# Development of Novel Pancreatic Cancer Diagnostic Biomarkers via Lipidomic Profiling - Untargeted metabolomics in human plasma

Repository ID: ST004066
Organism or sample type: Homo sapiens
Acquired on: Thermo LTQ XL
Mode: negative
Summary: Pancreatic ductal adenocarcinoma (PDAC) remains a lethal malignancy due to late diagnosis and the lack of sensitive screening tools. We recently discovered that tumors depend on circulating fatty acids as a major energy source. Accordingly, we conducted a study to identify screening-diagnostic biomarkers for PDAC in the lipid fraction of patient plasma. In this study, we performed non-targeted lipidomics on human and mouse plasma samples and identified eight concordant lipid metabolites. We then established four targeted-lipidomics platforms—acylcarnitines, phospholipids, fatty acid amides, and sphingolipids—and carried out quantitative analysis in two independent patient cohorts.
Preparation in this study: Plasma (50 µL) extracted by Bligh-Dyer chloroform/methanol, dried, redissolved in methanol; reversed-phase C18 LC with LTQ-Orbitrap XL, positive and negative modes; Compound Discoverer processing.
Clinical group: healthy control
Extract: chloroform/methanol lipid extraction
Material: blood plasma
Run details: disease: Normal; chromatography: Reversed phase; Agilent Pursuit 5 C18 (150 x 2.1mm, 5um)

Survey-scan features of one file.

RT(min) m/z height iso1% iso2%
9.81 215.2 2.6e4 - -
9.81 91.0 2.5e4 - -
9.82 293.2 2.0e4 - -
9.95 170.9 1.9e4 - -
10.13 249.0 1.4e5 - -
10.13 181.0 1.4e5 - -
10.13 130.0 1.0e5 - -
10.13 316.9 6.3e4 - -
10.13 238.9 3.9e4 - -
10.13 105.0 3.5e4 - -
10.13 243.0 2.6e4 - -
10.13 170.9 2.4e4 - -
10.13 243.2 2.2e4 - -
10.20 103.0 9.5e4 - -
10.20 175.0 5.2e4 - -
10.20 227.0 2.3e4 - -
10.25 138.0 2.4e4 - -
10.39 831.7 5.4e4 52 -
10.40 857.7 7.0e4 57 -
10.46 129.0 2.1e4 - -
10.46 111.0 2.0e4 - -
10.59 159.1 3.4e4 - -
10.60 257.2 1.8e4 - -
10.62 215.2 2.2e4 - -
10.81 666.6 4.5e4 - -
10.84 692.6 3.8e4 - -
11.11 170.9 2.3e4 - -
11.20 105.0 3.1e4 - -
11.33 215.2 2.2e4 - -
11.37 243.2 2.2e4 - -
11.39 157.0 3.7e4 - -
11.39 159.1 3.0e4 - -
11.39 229.2 3.0e4 - -
11.39 845.7 2.6e4 - -
11.46 138.0 2.2e4 - -
11.85 130.0 1.2e5 - -
11.85 103.0 1.1e5 - -
11.86 105.0 4.0e4 - -
11.99 170.9 3.1e4 - -
11.99 306.9 2.6e4 - -
